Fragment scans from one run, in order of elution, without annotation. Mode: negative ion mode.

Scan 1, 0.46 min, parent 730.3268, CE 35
(100.934 100); (137.181 42); (198.854 42); (288.890 49); (462.286 70); (468.339 53); (552.336 62); (565.593 45); (684.430 85); (707.932 51)

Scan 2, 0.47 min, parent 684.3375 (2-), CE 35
(173.403 100); (173.413 22); (215.345 11); (224.265 11); (228.351 10); (324.226 10); (420.784 11); (503.836 14); (535.117 12); (791.305 11)

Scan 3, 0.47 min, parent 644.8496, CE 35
(93.011 36); (122.995 32); (126.164 33); (174.955 60); (304.913 100); (390.880 40)

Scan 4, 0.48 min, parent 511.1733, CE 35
(102.956 53); (112.985 24); (238.930 32); (248.899 20); (288.914 18); (308.862 18); (315.061 25); (318.841 19); (333.071 100); (465.167 61)

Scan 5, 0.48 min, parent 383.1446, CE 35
(80.061 62); (84.009 100); (112.845 66); (163.130 56); (246.883 84); (336.246 59)

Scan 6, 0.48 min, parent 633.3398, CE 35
(107.941 89); (132.995 82); (190.980 100); (247.891 86); (268.055 89); (302.068 77)

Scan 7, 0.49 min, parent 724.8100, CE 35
(112.985 65); (127.965 58); (188.969 57); (248.899 100); (316.887 92); (316.949 60); (330.949 62); (438.717 57); (520.850 81); (594.473 57)

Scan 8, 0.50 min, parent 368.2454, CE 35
(93.867 17); (144.097 17); (199.044 29); (209.916 17); (224.076 62); (239.129 17); (266.014 20); (268.067 32); (296.097 48); (324.092 100)

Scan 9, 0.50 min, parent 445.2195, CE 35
(68.995 45); (69.094 6); (112.985 100); (123.105 7); (199.191 5); (266.164 5)

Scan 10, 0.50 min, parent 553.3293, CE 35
(114.022 62); (158.974 100); (210.920 69); (217.810 65); (258.797 69)

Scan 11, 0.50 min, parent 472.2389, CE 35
(86.963 80); (103.085 96); (108.996 84); (111.150 100); (156.819 80); (200.778 83); (213.162 79); (449.287 92); (466.535 88)

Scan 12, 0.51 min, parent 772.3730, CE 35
(100.933 62); (115.920 35); (120.944 37); (158.975 100); (246.185 50); (393.658 54); (596.778 55)

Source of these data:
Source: Homo sapiens
Mass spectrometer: Obitrap ID-X Tribrid
Study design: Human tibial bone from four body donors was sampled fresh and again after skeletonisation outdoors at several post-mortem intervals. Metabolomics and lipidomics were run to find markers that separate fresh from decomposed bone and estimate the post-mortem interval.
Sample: decomposition stage: Fresh; time: 2-10 days (fresh, pre-placement); clinical group: deceased body donor; material: tibial bone; method: HILIC, negative ESI, metabolomics
Title: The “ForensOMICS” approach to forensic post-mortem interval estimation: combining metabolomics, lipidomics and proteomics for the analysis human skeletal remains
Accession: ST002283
